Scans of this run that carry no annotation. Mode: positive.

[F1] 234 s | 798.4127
peaks <- data.frame(peak_mz = c(149.023, 184.072, 391.284, 742.366, 780.558, 798.413),
  rel_int = c(2, 7, 5, 1, 25, 100))

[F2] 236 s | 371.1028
peaks <- data.frame(peak_mz = c(71.085, 73.048, 83.047, 101.059, 111.043, 129.053, 147.065, 241.179, 250.966, 259.190, 265.017, 266.998, 281.050, 285.009, 339.039, 354.344, 355.070, 371.099),
  rel_int = c(4, 15, 7, 9, 17, 75, 19, 18, 10, 20, 8, 73, 21, 15, 5, 5, 100, 50))

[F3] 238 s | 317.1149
peaks <- data.frame(peak_mz = c(58.067, 58.071, 86.095, 98.974, 128.953, 154.934, 244.072, 256.965, 258.248, 274.977, 282.250, 317.115),
  rel_int = c(3, 5, 7, 16, 6, 3, 4, 98, 7, 18, 7, 100))

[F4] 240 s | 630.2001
peaks <- data.frame(peak_mz = c(149.042, 223.064, 268.996, 281.047, 299.077, 343.011, 355.067, 356.072, 357.067, 371.105, 373.098, 431.087, 445.127, 447.121, 570.429, 595.428, 613.429, 630.196),
  rel_int = c(6, 8, 11, 14, 8, 8, 25, 21, 41, 21, 55, 27, 11, 19, 10, 6, 6, 100))

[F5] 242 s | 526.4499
peaks <- data.frame(peak_mz = c(88.112, 128.952, 133.086, 184.072, 196.128, 327.202, 438.434, 455.437, 473.438, 490.437, 491.445, 508.358, 508.399, 508.462, 509.455, 526.442),
  rel_int = c(47, 2, 8, 3, 3, 4, 5, 3, 4, 4, 5, 2, 2, 8, 4, 100))

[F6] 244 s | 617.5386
peaks <- data.frame(peak_mz = c(88.111, 319.193, 319.223, 321.245, 337.206, 413.267, 512.429, 530.429, 555.801, 557.817, 558.173, 573.852, 582.412, 599.461, 617.536),
  rel_int = c(11, 3, 4, 2, 2, 1, 1, 1, 1, 2, 2, 1, 1, 1, 100))

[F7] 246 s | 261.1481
peaks <- data.frame(peak_mz = c(98.975, 98.987, 99.978, 140.000, 141.006, 159.036, 160.000, 160.037, 202.924, 218.188, 227.164),
  rel_int = c(100, 13, 30, 82, 13, 5, 16, 40, 18, 6, 6))

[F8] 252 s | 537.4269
peaks <- data.frame(peak_mz = c(59.062, 221.082, 237.149, 299.060, 308.117, 375.281, 417.289, 435.311, 471.348, 477.268, 477.294, 477.326, 483.453, 505.379, 519.442, 520.348, 520.375, 537.422),
  rel_int = c(8, 5, 4, 2, 2, 7, 2, 2, 2, 2, 2, 15, 3, 2, 5, 3, 2, 100))

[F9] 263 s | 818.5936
peaks <- data.frame(peak_mz = c(184.072, 635.467, 678.476, 718.502, 759.458, 800.584, 815.950, 818.593),
  rel_int = c(14, 2, 1, 1, 3, 13, 1, 100))

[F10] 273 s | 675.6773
peaks <- data.frame(peak_mz = c(184.072, 185.076, 186.076, 303.305, 321.316, 338.341, 616.174, 657.529, 675.678),
  rel_int = c(92, 29, 14, 5, 12, 100, 15, 4, 34))

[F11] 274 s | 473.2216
peaks <- data.frame(peak_mz = c(147.019, 147.116, 165.030, 210.992, 229.002, 305.034, 305.130, 361.097, 361.194, 417.161, 417.256, 473.223),
  rel_int = c(13, 5, 6, 3, 4, 5, 4, 9, 11, 100, 6, 46))

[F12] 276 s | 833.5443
peaks <- data.frame(peak_mz = c(163.111, 184.071, 217.160, 219.173, 346.173, 486.225, 498.226, 524.279, 562.328, 592.265, 648.326, 650.529, 704.394, 742.449, 798.505, 815.569, 816.520, 833.545),
  rel_int = c(2, 2, 3, 6, 3, 5, 3, 2, 4, 17, 8, 2, 12, 4, 4, 3, 4, 100))

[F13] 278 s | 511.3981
peaks <- data.frame(peak_mz = c(85.030, 184.072, 433.202, 450.908, 451.319, 455.134, 475.438, 476.460, 493.349, 494.413, 509.782, 511.397),
  rel_int = c(1, 1, 1, 1, 1, 2, 1, 1, 1, 1, 1, 100))

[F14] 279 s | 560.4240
peaks <- data.frame(peak_mz = c(88.111, 135.117, 231.982, 543.334, 560.422),
  rel_int = c(36, 1, 4, 6, 100))

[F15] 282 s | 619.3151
peaks <- data.frame(peak_mz = c(71.093, 215.141, 509.172, 559.164, 565.246),
  rel_int = c(35, 93, 95, 50, 100))

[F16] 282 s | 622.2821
peaks <- data.frame(peak_mz = c(215.142, 223.052, 224.055, 271.206, 272.209, 279.115, 280.118, 335.178, 336.181, 433.155, 434.159, 453.125, 454.128, 509.187, 510.191, 565.250, 566.254, 620.311),
  rel_int = c(6, 19, 10, 11, 15, 18, 14, 16, 21, 7, 12, 18, 28, 39, 100, 15, 75, 6))

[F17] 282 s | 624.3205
peaks <- data.frame(peak_mz = c(223.050, 224.055, 272.208, 281.121, 336.181, 337.184, 435.161, 436.165, 454.125, 455.130, 456.135, 510.190, 511.193, 512.195, 567.255, 568.259, 622.312, 624.323),
  rel_int = c(2, 2, 2, 2, 2, 2, 1, 2, 2, 3, 3, 3, 9, 13, 3, 11, 3, 100))

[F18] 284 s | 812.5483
peaks <- data.frame(peak_mz = c(184.073, 185.077, 627.533, 643.294, 794.526, 794.569, 810.000, 812.548),
  rel_int = c(19, 1, 1, 1, 2, 7, 1, 100))

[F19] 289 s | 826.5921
peaks <- data.frame(peak_mz = c(184.072, 185.075, 741.554, 767.510, 808.584, 826.596),
  rel_int = c(21, 2, 4, 3, 76, 100))

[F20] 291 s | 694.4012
peaks <- data.frame(peak_mz = c(74.098, 184.071, 327.291, 509.189, 579.536, 621.304, 677.508, 694.402),
  rel_int = c(14, 3, 1, 2, 29, 2, 1, 100))

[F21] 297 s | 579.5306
peaks <- data.frame(peak_mz = c(137.133, 253.248, 301.141, 323.197, 449.291, 543.469, 544.485, 562.487, 579.535),
  rel_int = c(1, 4, 20, 1, 3, 2, 5, 8, 100))

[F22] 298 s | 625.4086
peaks <- data.frame(peak_mz = c(77.038, 88.114, 105.068, 105.079, 215.108, 339.286, 453.112, 519.329, 547.828, 565.248, 625.416),
  rel_int = c(1, 2, 12, 2, 1, 1, 3, 1, 4, 7, 100))

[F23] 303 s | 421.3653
peaks <- data.frame(peak_mz = c(69.072, 83.050, 121.024, 149.022, 150.023, 151.027, 172.947, 198.961, 256.995, 275.011, 300.993, 305.285, 321.147, 338.970, 361.153, 386.354, 403.361, 421.367),
  rel_int = c(4, 1, 4, 19, 1, 3, 1, 3, 5, 8, 3, 4, 4, 1, 4, 3, 15, 100))

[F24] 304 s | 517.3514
peaks <- data.frame(peak_mz = c(149.020, 403.309, 429.331, 431.311, 457.282, 467.350, 467.378, 469.373, 485.360, 499.338, 499.375, 517.350),
  rel_int = c(3, 3, 2, 9, 1, 7, 4, 4, 9, 4, 21, 100))

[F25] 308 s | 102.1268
peaks <- data.frame(peak_mz = c(57.073, 58.067, 59.899, 60.047, 60.083, 74.099, 102.129),
  rel_int = c(3, 6, 2, 67, 45, 3, 100))

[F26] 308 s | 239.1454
peaks <- data.frame(peak_mz = c(59.050, 77.043, 105.034, 123.049, 127.048, 133.085, 163.075),
  rel_int = c(11, 8, 31, 10, 3, 7, 100))

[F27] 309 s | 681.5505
peaks <- data.frame(peak_mz = c(468.474, 474.466, 492.476, 498.487, 621.317, 622.479, 681.552),
  rel_int = c(2, 2, 2, 16, 3, 30, 100))

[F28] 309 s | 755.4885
peaks <- data.frame(peak_mz = c(514.459, 638.451, 697.526, 755.485),
  rel_int = c(11, 25, 62, 100))

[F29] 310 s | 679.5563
peaks <- data.frame(peak_mz = c(59.062, 184.072, 185.076, 186.077, 187.079, 511.254, 679.559),
  rel_int = c(3, 25, 16, 19, 2, 1, 100))

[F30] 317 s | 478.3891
peaks <- data.frame(peak_mz = c(88.112, 281.053, 337.285, 419.243, 478.394),
  rel_int = c(99, 10, 32, 12, 100))

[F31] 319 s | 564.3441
peaks <- data.frame(peak_mz = c(219.174, 260.164, 303.171, 346.176, 564.343),
  rel_int = c(100, 35, 3, 76, 92))

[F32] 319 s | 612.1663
peaks <- data.frame(peak_mz = c(207.032, 223.060, 225.046, 281.051, 297.084, 299.060, 299.077, 355.069, 373.077, 595.140, 612.163),
  rel_int = c(9, 23, 9, 96, 55, 21, 5, 100, 25, 34, 66))

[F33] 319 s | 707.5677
peaks <- data.frame(peak_mz = c(494.494, 500.484, 518.492, 524.501, 648.495, 707.569),
  rel_int = c(2, 2, 1, 20, 30, 100))

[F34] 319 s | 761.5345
peaks <- data.frame(peak_mz = c(184.072, 219.173, 444.217, 503.292, 540.471, 576.505, 650.426, 664.467, 680.435, 688.393, 701.986, 703.575, 723.543, 724.548, 731.528, 732.025, 744.462, 761.535),
  rel_int = c(20, 27, 7, 12, 19, 12, 10, 31, 10, 12, 15, 11, 80, 17, 46, 20, 15, 100))

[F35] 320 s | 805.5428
peaks <- data.frame(peak_mz = c(184.074, 540.476, 664.468, 723.543, 805.548),
  rel_int = c(3, 13, 26, 91, 100))

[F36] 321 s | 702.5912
peaks <- data.frame(peak_mz = c(124.999, 184.073, 185.076, 684.552),
  rel_int = c(3, 100, 24, 5))

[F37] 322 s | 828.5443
peaks <- data.frame(peak_mz = c(184.073, 645.486, 683.450, 769.474, 810.601, 828.556),
  rel_int = c(20, 1, 1, 1, 28, 100))

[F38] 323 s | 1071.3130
peaks <- data.frame(peak_mz = c(664.462, 720.531, 721.035, 721.532, 723.541, 812.584, 1071.314),
  rel_int = c(2, 5, 9, 1, 6, 2, 100))

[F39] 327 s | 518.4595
peaks <- data.frame(peak_mz = c(88.112, 88.123, 159.067, 167.068, 177.099, 250.256, 262.255, 264.267, 280.266, 308.112, 364.183, 381.297, 398.042, 422.249, 431.354, 459.254, 500.488, 518.456),
  rel_int = c(36, 7, 5, 3, 4, 2, 19, 4, 7, 1, 1, 15, 5, 6, 22, 3, 9, 100))

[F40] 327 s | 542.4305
peaks <- data.frame(peak_mz = c(114.066, 165.090, 192.984, 196.972, 222.985, 225.006, 235.028, 241.001, 243.018, 253.035, 429.368, 495.300, 507.337, 524.364, 525.348, 540.712, 542.433),
  rel_int = c(33, 5, 2, 4, 1, 13, 3, 4, 3, 3, 3, 2, 35, 3, 5, 2, 100))

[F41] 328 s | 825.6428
peaks <- data.frame(peak_mz = c(184.072, 185.075, 470.240, 642.466, 642.514, 642.581, 643.469, 723.539, 765.480, 765.517, 766.474, 766.504, 766.572, 767.469, 800.532, 807.575, 808.592, 825.646),
  rel_int = c(16, 2, 1, 2, 4, 19, 2, 1, 5, 1, 1, 4, 17, 2, 2, 11, 5, 100))

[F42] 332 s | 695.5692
peaks <- data.frame(peak_mz = c(482.492, 488.482, 506.491, 512.500, 636.495, 693.321, 695.568),
  rel_int = c(3, 3, 2, 19, 38, 1, 100))

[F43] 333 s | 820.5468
peaks <- data.frame(peak_mz = c(184.072, 615.510, 637.481, 711.539, 760.546, 761.427, 761.469, 791.031, 804.558, 804.572, 817.989, 820.546),
  rel_int = c(4, 1, 14, 1, 1, 1, 11, 2, 1, 1, 1, 100))

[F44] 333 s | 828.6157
peaks <- data.frame(peak_mz = c(184.073, 551.505, 644.471, 645.476, 743.570, 769.472, 810.601, 828.611),
  rel_int = c(33, 5, 3, 19, 6, 20, 100, 76))

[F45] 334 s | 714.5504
peaks <- data.frame(peak_mz = c(86.100, 146.981, 184.073, 262.257, 283.265, 491.498, 509.465, 516.482, 529.481, 530.486, 531.441, 531.484, 534.488, 654.474, 655.422, 655.477, 696.567, 714.550),
  rel_int = c(2, 2, 23, 1, 1, 1, 4, 1, 4, 7, 4, 7, 1, 4, 2, 29, 1, 100))

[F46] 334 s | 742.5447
peaks <- data.frame(peak_mz = c(184.072, 558.483, 559.488, 682.477, 683.484, 740.152, 742.552),
  rel_int = c(12, 2, 9, 2, 18, 1, 100))

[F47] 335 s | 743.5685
peaks <- data.frame(peak_mz = c(184.072, 185.076, 559.489, 560.500, 619.475, 683.477, 684.492, 711.539, 743.564),
  rel_int = c(6, 1, 2, 14, 1, 2, 18, 1, 100))

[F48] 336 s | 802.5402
peaks <- data.frame(peak_mz = c(219.174, 220.178, 597.488, 619.471, 743.465, 785.532, 802.546),
  rel_int = c(42, 19, 1, 9, 9, 7, 100))

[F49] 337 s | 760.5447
peaks <- data.frame(peak_mz = c(184.072, 185.075, 285.243, 473.253, 571.475, 575.500, 577.484, 601.513, 619.471, 619.534, 701.473, 760.549),
  rel_int = c(43, 3, 1, 1, 3, 6, 12, 2, 2, 4, 6, 100))

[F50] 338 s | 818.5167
peaks <- data.frame(peak_mz = c(162.956, 184.072, 219.173, 370.176, 569.458, 588.342, 635.438, 635.464, 693.447, 730.541, 731.545, 736.547, 752.515, 752.539, 759.438, 760.578, 806.512, 818.517),
  rel_int = c(1, 11, 2, 3, 1, 4, 1, 1, 3, 2, 11, 3, 2, 1, 15, 1, 25, 100))

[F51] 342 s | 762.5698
peaks <- data.frame(peak_mz = c(184.072, 337.276, 573.490, 577.520, 579.495, 621.489, 703.490, 760.106, 762.563),
  rel_int = c(18, 1, 1, 5, 1, 17, 3, 1, 100))

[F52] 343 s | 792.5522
peaks <- data.frame(peak_mz = c(184.073, 339.288, 490.291, 516.311, 526.326, 542.312, 609.481, 651.538, 733.428, 733.477, 775.551, 789.997, 792.557),
  rel_int = c(16, 2, 2, 1, 1, 1, 1, 1, 2, 1, 1, 1, 100))

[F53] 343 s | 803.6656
peaks <- data.frame(peak_mz = c(146.981, 184.072, 219.174, 220.177, 221.179, 413.267, 598.493, 619.474, 620.476, 743.467, 744.470, 786.534, 800.965),
  rel_int = c(6, 11, 44, 36, 7, 4, 11, 11, 99, 9, 100, 13, 4))

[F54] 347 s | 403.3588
peaks <- data.frame(peak_mz = c(109.063, 133.100, 135.080, 137.058, 138.999, 149.093, 161.094, 189.122, 221.147, 284.267, 367.333, 385.340, 403.357),
  rel_int = c(3, 2, 2, 25, 1, 2, 2, 4, 2, 6, 2, 10, 100))

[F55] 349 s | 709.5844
peaks <- data.frame(peak_mz = c(496.514, 502.502, 520.514, 526.518, 650.514, 709.583),
  rel_int = c(2, 1, 1, 14, 27, 100))

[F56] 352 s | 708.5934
peaks <- data.frame(peak_mz = c(184.073, 185.076, 186.078, 187.081, 188.083, 350.245, 359.259, 525.514, 567.483, 649.513, 690.569, 708.590),
  rel_int = c(14, 10, 13, 5, 2, 1, 1, 3, 1, 3, 1, 100))

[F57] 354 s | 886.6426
peaks <- data.frame(peak_mz = c(184.073, 367.141, 703.577, 804.548, 886.645),
  rel_int = c(16, 1, 18, 1, 100))

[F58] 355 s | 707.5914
peaks <- data.frame(peak_mz = c(125.000, 184.073, 185.076, 186.078, 187.081, 707.587),
  rel_int = c(3, 92, 26, 18, 5, 100))

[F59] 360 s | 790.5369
peaks <- data.frame(peak_mz = c(146.981, 184.073, 369.352, 404.389, 502.327, 585.488, 601.509, 605.545, 607.472, 607.523, 649.513, 692.503, 731.464, 751.573, 752.579, 777.502, 778.540, 790.543),
  rel_int = c(1, 6, 2, 1, 1, 1, 1, 1, 11, 1, 1, 1, 15, 1, 1, 1, 1, 100))

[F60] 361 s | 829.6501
peaks <- data.frame(peak_mz = c(86.096, 146.981, 184.073, 624.510, 645.488, 646.492, 758.570, 769.481, 770.484, 826.891, 829.640),
  rel_int = c(4, 5, 7, 7, 13, 100, 3, 8, 99, 4, 39))

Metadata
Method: QTOF positive mode
Run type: pooled QC
Dataset: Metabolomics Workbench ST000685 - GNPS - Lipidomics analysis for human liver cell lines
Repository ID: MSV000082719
